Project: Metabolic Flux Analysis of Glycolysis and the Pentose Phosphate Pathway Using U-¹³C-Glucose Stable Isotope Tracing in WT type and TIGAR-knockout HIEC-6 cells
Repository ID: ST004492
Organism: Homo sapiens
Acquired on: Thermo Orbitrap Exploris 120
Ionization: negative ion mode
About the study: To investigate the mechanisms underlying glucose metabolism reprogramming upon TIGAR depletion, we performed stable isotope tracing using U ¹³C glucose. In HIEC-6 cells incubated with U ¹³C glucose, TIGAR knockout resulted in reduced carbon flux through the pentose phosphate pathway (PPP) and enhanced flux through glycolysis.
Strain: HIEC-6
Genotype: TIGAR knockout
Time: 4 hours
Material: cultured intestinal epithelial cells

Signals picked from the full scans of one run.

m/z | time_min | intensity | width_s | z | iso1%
190.9859 | 8.13 | 1.7e5 | 4 | - | -
223.0284 | 8.13 | 7.6e5 | 10 | - | -
195.9058 | 8.15 | 1.3e6 | 2 | - | -
176.8953 | 8.15 | 4.2e5 | 4 | - | -
117.9287 | 8.17 | 1.2e6 | 5 | - | -
191.9838 | 8.17 | 3.7e5 | 7 | - | -
132.9002 | 8.18 | 2.9e5 | 2 | - | -
99.9257 | 8.18 | 2.8e5 | 2 | - | -
199.8510 | 8.18 | 2.7e5 | 1 | - | -
137.8918 | 8.19 | 2.3e5 | 8 | - | -
135.8948 | 8.21 | 6.4e5 | 2 | - | -
132.9002 | 8.21 | 2.5e5 | 1 | - | -
99.9257 | 8.22 | 2.7e5 | 4 | - | -
192.9114 | 8.23 | 4.2e5 | 5 | - | -
132.9002 | 8.23 | 2.8e5 | 2 | - | -
135.8948 | 8.24 | 6.0e5 | 1 | - | -
176.8953 | 8.24 | 4.0e5 | 3 | - | -
137.8918 | 8.24 | 2.1e5 | 5 | - | -
199.8510 | 8.25 | 2.5e5 | 5 | - | -
135.8948 | 8.27 | 6.5e5 | 2 | - | -
132.9002 | 8.27 | 2.8e5 | 4 | - | -
168.9894 | 8.28 | 4.4e5 | 3 | - | -
141.0169 | 8.28 | 7.7e5 | 4 | - | -
199.8510 | 8.28 | 2.5e5 | 5 | - | -
195.9058 | 8.29 | 1.1e6 | 1 | - | -
114.9341 | 8.29 | 5.8e5 | 20 | - | -
192.9114 | 8.29 | 4.0e5 | 4 | - | -
99.9257 | 8.31 | 2.8e5 | 4 | - | -
73.0295 | 8.33 | 1.6e5 | 22 | - | -
195.9058 | 8.34 | 1.1e6 | 5 | - | -
137.8918 | 8.34 | 2.2e5 | 2 | - | -
136.8917 | 8.34 | 1.8e6 | 23 | - | -
117.9287 | 8.35 | 1.2e6 | 22 | - | -
99.9257 | 8.35 | 2.8e5 | 1 | - | -
199.8510 | 8.35 | 2.3e5 | 9 | - | -
135.8948 | 8.37 | 6.3e5 | 4 | - | -
223.0284 | 8.37 | 8.7e5 | 11 | - | -
191.9838 | 8.37 | 3.1e5 | 12 | - | -
168.9893 | 8.38 | 4.4e5 | 2 | - | -
132.9002 | 8.38 | 2.9e5 | 3 | - | -
99.9257 | 8.38 | 2.7e5 | 2 | - | -
99.9257 | 8.40 | 2.9e5 | 2 | - | -
176.8953 | 8.42 | 3.4e5 | 2 | - | -
195.9058 | 8.43 | 1.0e6 | 26 | - | -
137.8918 | 8.43 | 2.4e5 | 7 | - | -
168.9897 | 8.44 | 3.5e5 | 2 | - | -
141.0169 | 8.45 | 6.7e5 | 1 | - | -
271.9404 | 8.45 | 2.1e5 | 133 | - | -
135.8948 | 8.46 | 6.4e5 | 5 | - | -
118.9270 | 8.46 | 2.7e5 | 2 | - | -
132.9002 | 8.47 | 2.9e5 | 6 | - | -
192.9114 | 8.47 | 3.5e5 | 6 | - | -
99.9257 | 8.47 | 2.5e5 | 5 | - | -
168.9893 | 8.48 | 5.0e5 | 4 | - | -
176.8953 | 8.49 | 3.0e5 | 2 | - | -
99.9257 | 8.50 | 2.5e5 | 5 | - | -
137.8918 | 8.50 | 1.9e5 | 2 | - | -
141.0169 | 8.51 | 7.0e5 | 2 | - | -
176.8953 | 8.51 | 2.9e5 | 1 | - | -
168.9894 | 8.52 | 4.9e5 | 4 | 1 | 5
135.8948 | 8.53 | 6.6e5 | 5 | - | -
141.0169 | 8.56 | 6.6e5 | 2 | - | -
135.8948 | 8.57 | 6.1e5 | 2 | - | -
192.9114 | 8.57 | 3.0e5 | 4 | - | -
176.8953 | 8.58 | 2.6e5 | 3 | - | -
191.9838 | 8.58 | 2.5e5 | 2 | - | -
99.9257 | 8.59 | 2.5e5 | 2 | - | -
141.0169 | 8.60 | 6.9e5 | 2 | - | -
114.9341 | 8.60 | 5.4e5 | 15 | - | -
132.9002 | 8.60 | 3.0e5 | 3 | - | -
119.9470 | 8.60 | 1.6e5 | 3 | - | -
118.9269 | 8.61 | 3.2e5 | 15 | - | -
163.8403 | 8.62 | 1.9e5 | 9 | - | -
192.9114 | 8.62 | 2.7e5 | 2 | - | -
199.8510 | 8.63 | 2.0e5 | 35 | - | -
168.9894 | 8.64 | 5.4e5 | 7 | - | -
191.9838 | 8.64 | 2.5e5 | 8 | - | -
99.9257 | 8.65 | 2.5e5 | 2 | - | -
141.0169 | 8.65 | 6.3e5 | 1 | - | -
160.9361 | 8.65 | 1.9e5 | 1 | - | -
135.8948 | 8.66 | 6.6e5 | 4 | - | -
192.9114 | 8.66 | 2.7e5 | 5 | - | -
132.9002 | 8.68 | 3.0e5 | 10 | - | -
168.9894 | 8.68 | 5.5e5 | 3 | - | -
119.9470 | 8.70 | 1.7e5 | 5 | - | -
165.8373 | 8.70 | 2.1e5 | 15 | - | -
141.0169 | 8.70 | 6.8e5 | 5 | - | -
160.9361 | 8.71 | 2.4e5 | 1 | - | -
163.8403 | 8.71 | 2.6e5 | 4 | - | -
135.8948 | 8.72 | 6.7e5 | 4 | - | -
99.9257 | 8.73 | 2.6e5 | 5 | - | -
137.8919 | 8.73 | 2.6e5 | 26 | 1 | 9
160.9360 | 8.73 | 2.2e5 | 1 | - | -
176.8952 | 8.73 | 2.1e5 | 2 | - | -
163.8403 | 8.76 | 3.1e5 | 3 | - | -
165.8373 | 8.76 | 3.0e5 | 3 | - | -
160.9355 | 8.77 | 3.1e5 | 5 | - | -
99.9257 | 8.77 | 2.3e5 | 2 | - | -
98.9490 | 8.77 | 1.6e5 | 4 | - | -
118.9269 | 8.78 | 3.0e5 | 9 | - | -
92.9280 | 8.79 | 2.0e5 | 3 | - | -
248.9733 | 8.79 | 1.8e5 | 50 | - | -
163.8403 | 8.80 | 3.1e5 | 2 | - | -
132.9002 | 8.80 | 2.6e5 | 2 | - | -
165.8373 | 8.81 | 3.1e5 | 1 | - | -
161.9136 | 8.82 | 1.6e5 | 4 | - | -
141.0169 | 8.83 | 6.9e5 | 5 | - | -
114.9343 | 8.83 | 4.7e5 | 2 | - | -
136.8917 | 8.84 | 1.7e6 | 7 | - | -
163.8403 | 8.84 | 3.8e5 | 2 | - | -
165.8373 | 8.84 | 3.5e5 | 2 | - | -
116.9725 | 8.84 | 2.1e5 | 16 | - | -
92.9280 | 8.84 | 1.9e5 | 2 | - | -
135.8949 | 8.84 | 5.4e5 | 2 | - | -
168.9894 | 8.85 | 5.7e5 | 7 | - | -
160.9360 | 8.85 | 3.2e5 | 1 | - | -
235.9737 | 8.86 | 1.3e6 | 28 | - | -
135.8948 | 8.86 | 6.2e5 | 2 | - | -
160.9355 | 8.86 | 3.7e5 | 4 | - | -
92.9280 | 8.86 | 2.2e5 | 5 | - | -
135.8948 | 8.88 | 6.4e5 | 6 | - | -
165.8373 | 8.88 | 3.5e5 | 2 | - | -
118.9269 | 8.88 | 3.1e5 | 2 | - | -
99.9257 | 8.88 | 2.5e5 | 7 | - | -
154.9474 | 8.89 | 2.0e5 | 15 | - | -
160.9355 | 8.89 | 4.0e5 | 4 | - | -
132.9002 | 8.89 | 2.9e5 | 11 | - | -
217.8539 | 8.93 | 6.0e5 | 36 | - | -
82.9541 | 8.93 | 1.5e5 | 21 | - | -
165.8373 | 8.93 | 4.2e5 | 3 | - | -
98.9491 | 8.93 | 2.0e5 | 19 | - | -
119.9470 | 8.94 | 2.4e5 | 15 | - | -
176.8953 | 8.94 | 1.7e5 | 5 | - | -
168.9894 | 8.94 | 6.1e5 | 4 | - | -
117.9287 | 8.95 | 1.1e6 | 24 | - | -
141.0170 | 8.95 | 6.6e5 | 2 | - | -
92.9280 | 8.95 | 2.1e5 | 2 | - | -
159.9392 | 8.96 | 2.3e5 | 12 | - | -
165.8373 | 8.97 | 4.7e5 | 2 | - | -
118.9269 | 8.98 | 2.9e5 | 16 | - | -
161.9136 | 8.98 | 1.8e5 | 10 | - | -
160.9358 | 8.99 | 4.7e5 | 1 | - | -
234.8199 | 8.99 | 2.7e5 | 43 | - | -
119.9470 | 8.99 | 2.1e5 | 2 | - | -
168.9894 | 9.00 | 6.6e5 | 4 | - | -
160.9355 | 9.00 | 4.6e5 | 2 | - | -
135.8948 | 9.01 | 6.0e5 | 4 | - | -
161.9136 | 9.01 | 1.6e5 | 3 | - | -
136.8917 | 9.01 | 1.7e6 | 21 | - | -
165.8373 | 9.01 | 5.3e5 | 5 | - | -
132.9002 | 9.01 | 2.9e5 | 5 | - | -
92.9280 | 9.01 | 2.2e5 | 3 | - | -
137.8918 | 9.01 | 1.9e5 | 2 | - | -
191.9838 | 9.02 | 1.7e5 | 33 | - | -
141.0169 | 9.02 | 6.5e5 | 4 | - | -
99.9257 | 9.03 | 2.5e5 | 1 | - | -
114.9493 | 9.03 | 1.8e5 | 26 | - | -
159.9392 | 9.03 | 2.2e5 | 2 | - | -
154.9474 | 9.03 | 2.1e5 | 6 | - | -
85.0043 | 9.03 | 2.0e5 | 31 | - | -
135.8948 | 9.04 | 5.8e5 | 3 | - | -
192.9114 | 9.05 | 1.6e5 | 31 | - | -
118.9183 | 9.05 | 1.6e5 | 19 | - | -
137.8919 | 9.06 | 2.0e5 | 6 | - | -
165.8373 | 9.07 | 6.3e5 | 2 | - | -
159.9392 | 9.07 | 2.7e5 | 3 | - | -
73.0295 | 9.07 | 2.2e5 | 14 | - | -
154.9474 | 9.07 | 2.1e5 | 3 | - | -
156.9210 | 9.07 | 1.6e5 | 30 | - | -
92.9280 | 9.08 | 2.3e5 | 6 | - | -
172.9579 | 9.09 | 1.9e5 | 3 | - | -
163.8403 | 9.10 | 6.1e5 | 16 | - | -
256.8463 | 9.10 | 2.6e5 | 41 | - | -
165.8373 | 9.11 | 6.3e5 | 2 | - | -
208.8249 | 9.12 | 2.0e5 | 55 | - | -
132.9002 | 9.12 | 2.7e5 | 5 | - | -
99.9257 | 9.12 | 2.2e5 | 3 | - | -
135.8948 | 9.13 | 5.5e5 | 3 | - | -
114.9341 | 9.14 | 5.3e5 | 22 | - | -
116.9725 | 9.14 | 1.6e5 | 8 | - | -
229.9298 | 9.14 | 3.1e5 | 135 | - | -
159.9392 | 9.14 | 2.7e5 | 7 | 1 | 5
119.9470 | 9.15 | 2.4e5 | 9 | - | -
146.9660 | 9.15 | 1.6e5 | 8 | - | -
165.8373 | 9.15 | 6.0e5 | 4 | - | -
168.9893 | 9.16 | 6.0e5 | 3 | - | -
135.8948 | 9.16 | 5.1e5 | 2 | - | -
239.0597 | 9.16 | 3.9e5 | 54 | - | -
154.9474 | 9.16 | 2.3e5 | 6 | - | -
141.0169 | 9.17 | 7.1e5 | 9 | - | -
99.9257 | 9.17 | 2.2e5 | 3 | - | -
94.9251 | 9.17 | 1.8e5 | 41 | - | -
137.8919 | 9.17 | 1.7e5 | 8 | - | -
238.9128 | 9.18 | 3.3e5 | 47 | - | -
132.9002 | 9.18 | 2.5e5 | 2 | - | -
135.8948 | 9.19 | 5.2e5 | 3 | - | -
92.9281 | 9.19 | 2.3e5 | 3 | - | -
154.9473 | 9.20 | 2.4e5 | 1 | - | -
172.9579 | 9.20 | 1.7e5 | 6 | - | -
73.0295 | 9.20 | 2.1e5 | 9 | - | -
199.8510 | 9.21 | 1.5e5 | 19 | - | -
119.9470 | 9.21 | 2.7e5 | 6 | - | -
135.8948 | 9.23 | 5.2e5 | 4 | - | -
209.8227 | 9.23 | 2.6e5 | 61 | - | -
165.8373 | 9.24 | 5.9e5 | 4 | - | -
92.9280 | 9.24 | 2.5e5 | 8 | - | -
114.9342 | 9.24 | 4.7e5 | 1 | - | -
168.9894 | 9.25 | 6.2e5 | 4 | - | -
384.9715 | 9.25 | 4.0e5 | 86 | - | -
160.9355 | 9.26 | 6.3e5 | 16 | - | -
132.9002 | 9.26 | 2.4e5 | 5 | - | -
136.8917 | 9.27 | 1.4e6 | 4 | - | -
172.9579 | 9.27 | 1.7e5 | 5 | - | -
99.9257 | 9.28 | 2.2e5 | 5 | - | -
73.0295 | 9.28 | 1.8e5 | 2 | - | -
256.2363 | 9.28 | 2.3e5 | 51 | - | -
146.9660 | 9.29 | 2.1e5 | 12 | - | -
160.9355 | 9.29 | 6.0e5 | 2 | - | -
119.9470 | 9.29 | 2.6e5 | 4 | - | -
141.0169 | 9.31 | 5.8e5 | 1 | - | -
132.9002 | 9.31 | 2.4e5 | 1 | - | -
165.8373 | 9.31 | 6.5e5 | 7 | - | -
135.8948 | 9.31 | 5.3e5 | 2 | - | -
118.9269 | 9.31 | 2.8e5 | 6 | - | -
167.8344 | 9.31 | 2.2e5 | 26 | - | -
114.9343 | 9.32 | 4.7e5 | 1 | - | -
159.9392 | 9.32 | 2.6e5 | 2 | 1 | 6
163.8403 | 9.33 | 6.6e5 | 7 | - | -
132.9002 | 9.33 | 2.3e5 | 1 | - | -
119.9470 | 9.33 | 2.8e5 | 1 | - | -
73.0295 | 9.33 | 2.1e5 | 2 | - | -
117.9287 | 9.34 | 1.0e6 | 2 | - | -
136.8917 | 9.35 | 1.4e6 | 2 | - | -
141.0169 | 9.35 | 6.3e5 | 2 | - | -
132.9002 | 9.35 | 2.4e5 | 4 | - | -
73.0295 | 9.35 | 2.0e5 | 9 | - | -
160.9355 | 9.36 | 6.4e5 | 4 | - | -
270.1347 | 9.36 | 1.9e5 | 62 | - | -
172.9579 | 9.36 | 1.9e5 | 5 | - | -
227.2017 | 9.36 | 1.6e5 | 45 | - | -
114.9343 | 9.37 | 4.6e5 | 2 | - | -
146.9660 | 9.37 | 2.0e5 | 1 | - | -
92.9280 | 9.37 | 2.4e5 | 4 | - | -
136.8917 | 9.38 | 1.3e6 | 2 | - | -
118.9269 | 9.38 | 3.2e5 | 2 | - | -
135.8948 | 9.38 | 4.9e5 | 11 | - | -
119.9470 | 9.38 | 2.4e5 | 1 | - | -
117.9287 | 9.39 | 1.1e6 | 6 | - | -
160.9355 | 9.39 | 6.4e5 | 3 | - | -
154.9474 | 9.39 | 2.7e5 | 15 | - | -
137.8919 | 9.39 | 1.7e5 | 8 | - | -
211.1340 | 9.39 | 1.5e5 | 50 | - | -
168.9894 | 9.40 | 6.3e5 | 5 | - | -
225.0251 | 9.40 | 2.0e5 | 47 | - | -
141.0169 | 9.40 | 6.7e5 | 4 | - | -
146.9660 | 9.40 | 2.0e5 | 2 | - | -
163.8403 | 9.42 | 6.5e5 | 7 | - | -
224.0279 | 9.42 | 3.1e5 | 55 | - | -
160.9357 | 9.42 | 6.0e5 | 2 | - | -
159.9392 | 9.42 | 2.8e5 | 1 | - | -
136.8917 | 9.43 | 1.3e6 | 4 | - | -
141.0169 | 9.43 | 7.2e5 | 3 | - | -
165.8373 | 9.43 | 6.9e5 | 8 | - | -
118.9269 | 9.43 | 2.8e5 | 4 | - | -
167.8344 | 9.43 | 2.5e5 | 9 | - | -
142.9249 | 9.43 | 1.8e5 | 30 | - | -
209.1547 | 9.44 | 3.3e5 | 42 | 1 | 17
119.9470 | 9.44 | 2.8e5 | 4 | - | -
235.9737 | 9.45 | 1.1e6 | 11 | - | -
92.9280 | 9.45 | 2.5e5 | 5 | - | -
132.9002 | 9.45 | 2.2e5 | 5 | - | -
144.8664 | 9.45 | 1.9e5 | 33 | - | -
190.8592 | 9.45 | 1.8e5 | 34 | - | -
283.2643 | 9.46 | 4.3e5 | 57 | - | -
161.9136 | 9.46 | 1.9e5 | 11 | - | -
255.2330 | 9.46 | 1.2e6 | 63 | - | -
160.9355 | 9.46 | 6.9e5 | 2 | - | -
281.2486 | 9.46 | 2.2e5 | 45 | - | -
146.9660 | 9.46 | 2.2e5 | 3 | - | -
116.9725 | 9.47 | 1.8e5 | 12 | - | -
94.9251 | 9.47 | 1.7e5 | 15 | - | -
172.9579 | 9.47 | 1.9e5 | 7 | - | -
141.0169 | 9.48 | 6.2e5 | 2 | - | -
159.9392 | 9.48 | 2.9e5 | 3 | - | -
253.2173 | 9.48 | 2.0e5 | 46 | - | -
158.9391 | 9.48 | 1.1e6 | 77 | - | -
118.9269 | 9.48 | 3.2e5 | 2 | - | -
154.9474 | 9.48 | 2.6e5 | 2 | - | -
114.9493 | 9.48 | 1.9e5 | 2 | - | -
265.1479 | 9.48 | 1.6e5 | 48 | - | -
160.9355 | 9.49 | 6.9e5 | 1 | - | -
163.8403 | 9.49 | 6.4e5 | 1 | - | -
99.9257 | 9.50 | 2.4e5 | 12 | - | -
146.9660 | 9.50 | 2.2e5 | 2 | - | -
120.0316 | 9.53 | 1.8e5 | 37 | - | -
120.0316 | 9.63 | 1.8e5 | 2 | - | -
120.0316 | 9.68 | 1.7e5 | 12 | - | -
